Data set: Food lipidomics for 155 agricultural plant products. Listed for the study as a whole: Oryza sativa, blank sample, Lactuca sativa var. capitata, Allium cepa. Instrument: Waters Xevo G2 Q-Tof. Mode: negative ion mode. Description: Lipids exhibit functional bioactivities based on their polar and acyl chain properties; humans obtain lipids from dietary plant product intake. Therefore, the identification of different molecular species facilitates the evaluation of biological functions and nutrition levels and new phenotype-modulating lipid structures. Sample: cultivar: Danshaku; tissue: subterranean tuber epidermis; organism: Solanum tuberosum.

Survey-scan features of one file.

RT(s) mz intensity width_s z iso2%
78 562.312 6.4e2 3 - -
79 474.264 1.0e3 2 - -
80 176.844 1.1e3 11 - -
81 100.932 6.1e2 2 - -
82 474.262 8.7e2 1 1 -
83 221.843 8.3e2 12 - -
84 109.040 5.7e2 4 - -
86 221.839 6.2e2 2 - -
87 180.840 1.2e3 4 - -
88 293.176 6.3e2 1 - -
88 176.843 1.4e3 15 - -
90 295.226 1.6e3 5 - -
90 195.811 8.4e2 3 - -
91 293.212 1.1e4 6 1 -
94 325.185 9.3e2 5 - -
94 195.813 6.5e2 5 - -
95 197.806 6.1e2 2 - -
96 564.331 1.1e3 5 1 -
98 219.843 1.0e3 1 - -
99 476.280 2.9e3 4 1 -
99 219.847 7.4e2 2 - -
101 197.808 6.0e2 11 - -
102 219.846 1.4e3 10 - -
103 176.845 1.3e3 3 - -
103 221.842 8.0e2 5 - -
105 162.839 6.9e2 3 - -
106 339.204 7.0e2 2 - -
107 255.824 7.8e2 2 - -
107 221.840 6.3e2 4 - -
109 485.283 1.0e4 4 1 8
111 197.809 7.4e2 2 - -
112 180.840 9.5e2 4 - -
114 221.843 8.2e2 15 - -
114 320.717 7.6e2 4 - -
115 197.808 6.3e2 13 - -
116 452.283 6.8e2 3 - -
116 195.810 5.7e2 14 - -
117 452.276 6.6e2 3 - -
117 100.931 8.0e2 2 - -
121 195.812 5.7e2 4 - -
127 180.841 7.1e2 4 - -
130 610.373 1.1e4 5 1 8
131 550.350 1.2e3 5 1 -
132 627.366 8.3e2 5 - -
132 662.337 6.4e2 6 - -
133 219.843 7.8e2 3 - -
133 100.935 7.7e2 3 - -
135 197.808 8.7e2 18 - -
136 195.812 9.6e2 2 - -
136 455.351 1.1e3 2 1 -
137 455.359 7.1e2 2 - -
137 219.844 1.2e3 2 - -
139 221.843 6.8e2 3 - -
141 199.802 6.0e2 3 - -
143 378.145 6.4e2 4 - -
143 438.059 1.8e3 3 - -
143 377.143 1.3e3 3 - -
143 440.057 1.3e3 3 - -
143 255.823 6.2e2 3 - -
144 277.216 2.5e4 3 1 2
144 178.842 1.7e3 22 - -
144 219.846 1.4e3 9 - -
144 180.839 9.4e2 20 - -
144 378.149 6.0e2 4 - -
144 398.113 5.9e2 2 - -
145 221.842 9.3e2 6 - -
145 100.933 8.7e2 6 - -
145 109.040 6.4e2 3 - -
145 195.810 6.2e2 5 - -
147 158.976 6.9e2 2 - -
150 257.816 5.7e2 3 - -
152 100.931 6.3e2 2 - -
159 109.040 5.6e2 4 - -
160 398.134 9.9e2 4 - -
160 257.820 6.4e2 5 - -
161 279.233 4.0e4 3 1 3
161 440.076 2.5e3 3 - -
161 178.842 2.3e3 6 - -
161 442.074 1.8e3 3 - -
161 219.846 1.5e3 6 - -
161 380.167 7.3e2 3 - -
161 444.068 7.0e2 3 - -
161 642.392 6.1e2 3 - -
161 176.842 1.5e3 5 - -
161 221.844 8.4e2 5 - -
162 379.160 1.6e3 4 - -
162 158.975 7.5e2 6 - -
163 255.824 5.8e2 7 - -
163 197.809 7.3e2 7 - -
164 180.839 9.0e2 10 - -
165 197.806 9.0e2 3 - -
166 176.843 1.1e3 4 - -
166 609.345 5.7e2 2 - -
169 176.844 1.0e3 2 - -
169 197.808 6.7e2 12 - -
170 109.040 6.5e2 1 - -
173 176.845 1.3e3 4 - -
173 221.842 8.9e2 6 - -
173 109.039 7.0e2 6 - -
174 255.233 8.2e3 3 1 3
175 605.404 1.4e3 8 1 22
175 356.163 8.5e2 3 - -
179 281.250 1.4e3 2 - -
180 219.845 1.2e3 4 - -
180 158.976 7.7e2 7 - -
181 197.811 8.3e2 3 - -
187 219.847 9.2e2 7 - -
188 593.407 1.8e3 4 - -
188 180.840 9.1e2 13 - -
188 158.974 7.6e2 2 - -
189 636.417 6.7e2 5 - -
190 619.423 2.0e4 4 1 11
190 609.393 4.1e3 4 1 42
194 853.489 4.4e3 3 1 21
194 951.456 5.8e2 2 - -
194 197.808 7.1e2 3 - -
194 158.974 6.5e2 2 - -
195 607.424 1.1e3 4 - -
195 219.846 7.0e2 2 - -
195 607.413 7.6e2 1 - -
196 158.978 8.6e2 3 - -
197 536.375 7.2e2 2 - -
197 100.933 1.5e3 19 - -
198 619.422 1.2e4 3 1 -
198 609.393 2.4e3 4 1 -
200 219.842 6.1e2 4 - -
200 633.439 4.5e3 4 1 13
200 176.844 1.3e3 53 - -
200 625.416 6.7e2 2 - -
200 624.410 6.0e2 4 - -
201 283.264 5.2e3 3 1 -
201 219.847 6.6e2 5 - -
202 1144.635 5.8e2 2 - -
203 840.501 1.4e3 3 1 -
203 638.426 5.8e2 5 - -
203 621.437 1.5e4 4 1 11
203 839.502 3.1e3 3 1 24
203 612.419 1.4e3 4 - -
203 613.413 9.9e2 4 1 -
204 855.505 9.5e3 4 1 19
204 817.483 1.0e3 5 1 17
205 611.407 2.7e3 5 1 48
207 178.843 1.5e3 5 - -
207 158.976 8.9e2 11 - -
208 219.846 7.2e2 3 - -
209 197.809 7.2e2 6 - -
210 417.300 5.7e3 2 1 -
210 623.452 1.6e3 2 - -
210 998.569 1.2e3 4 - -
210 815.500 5.0e3 3 1 24
210 971.552 1.2e3 3 1 61
210 999.588 6.8e2 3 1 -
210 1033.549 6.6e2 2 - -
211 981.581 8.4e3 3 1 22
211 935.579 9.6e2 5 1 -
212 929.471 1.6e3 4 - -
212 180.839 9.6e2 9 - -
212 933.427 5.8e2 4 1 -
213 831.503 4.9e4 5 1 13
213 841.515 2.0e3 4 - -
214 661.470 8.5e2 6 - -
215 857.519 6.3e3 4 1 15
215 820.497 8.1e2 4 - -
216 679.424 7.8e2 6 - -
216 812.508 6.2e2 6 - -
216 814.498 5.8e2 5 - -
217 822.529 8.6e3 6 1 13
218 734.476 1.1e4 4 1 -
218 743.487 4.0e3 3 - -
219 745.507 6.9e2 3 - -
220 845.518 1.6e3 5 - -
220 839.520 7.9e2 5 - -
220 564.404 7.4e2 3 - -
221 817.514 7.3e3 3 1 -
221 707.466 7.7e2 5 - -
221 158.974 7.6e2 13 - -
222 983.594 1.0e4 4 1 22
223 833.519 5.1e4 5 1 13
223 931.487 1.2e3 3 - -
223 1000.590 7.5e2 5 1 -
223 975.570 6.3e2 4 - -
224 937.587 1.2e3 5 - -
224 696.468 6.4e2 7 - -
224 791.533 6.3e2 5 - -
225 178.842 1.9e3 20 - -
227 758.542 3.9e4 5 1 -
227 712.536 2.3e4 4 1 -
227 775.531 1.4e4 5 1 11
227 819.526 1.0e4 5 1 15
227 748.510 6.1e3 6 1 -
227 872.518 6.1e3 5 - -
227 797.557 2.8e3 6 - -
227 751.516 1.0e3 5 1 -
227 837.521 8.4e2 7 - -
229 824.544 1.8e4 8 1 -
229 764.521 6.5e2 10 - -
230 737.496 1.2e4 6 - -
230 745.502 4.1e3 6 - -
231 859.533 7.3e3 6 1 -
232 959.593 4.7e3 5 - -
